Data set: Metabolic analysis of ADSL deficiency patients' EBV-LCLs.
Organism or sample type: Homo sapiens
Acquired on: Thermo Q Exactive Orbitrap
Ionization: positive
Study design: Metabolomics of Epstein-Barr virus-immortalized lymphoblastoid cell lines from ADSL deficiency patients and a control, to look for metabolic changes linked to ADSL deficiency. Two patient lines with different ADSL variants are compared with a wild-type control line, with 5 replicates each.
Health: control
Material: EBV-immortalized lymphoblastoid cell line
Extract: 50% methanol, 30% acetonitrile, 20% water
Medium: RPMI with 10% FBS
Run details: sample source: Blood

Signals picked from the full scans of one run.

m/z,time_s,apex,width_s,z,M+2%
126.091,894,8.0e4,56,-,-
146.165,897,8.9e5,129,-,-
216.632,897,1.6e5,11,-,-
225.148,897,7.9e4,139,-,-
198.185,898,8.1e4,36,-,-
98.984,900,3.8e5,10,-,-
247.184,902,2.4e5,14,-,-
523.998,902,1.0e5,41,-,-
712.506,902,8.3e4,5,-,-
405.200,903,2.3e5,139,1,-
244.079,903,9.0e4,119,-,-
277.199,903,7.9e4,56,-,-
210.113,907,8.2e4,66,-,-
200.128,908,1.1e5,250,-,-
830.921,908,8.2e4,15,-,-
712.075,909,8.3e4,27,-,-
445.165,920,7.8e4,50,-,-
98.984,921,3.7e5,14,-,-
130.086,922,7.5e5,18,-,-
358.200,922,1.5e5,11,-,-
236.149,925,1.2e5,320,-,-
212.109,925,8.1e4,40,-,-
139.050,927,1.4e5,74,-,-
212.064,927,1.1e5,20,-,-
228.084,930,1.3e5,131,-,-
128.071,931,3.1e5,340,-,-
173.081,931,1.4e5,103,-,-
146.092,931,1.4e5,27,-,-
131.082,931,1.2e5,216,-,-
138.091,931,7.7e4,89,-,-
128.082,932,1.1e5,220,-,-
621.694,935,1.1e5,39,-,-
267.159,935,8.2e4,229,-,-
241.144,936,7.9e4,139,-,-
98.984,939,4.0e5,19,-,-
329.013,939,1.2e5,9,-,-
182.118,939,8.2e4,139,-,-
252.163,940,3.2e5,5,2,-
256.166,940,2.5e5,333,-,-
158.081,940,2.2e5,398,-,-
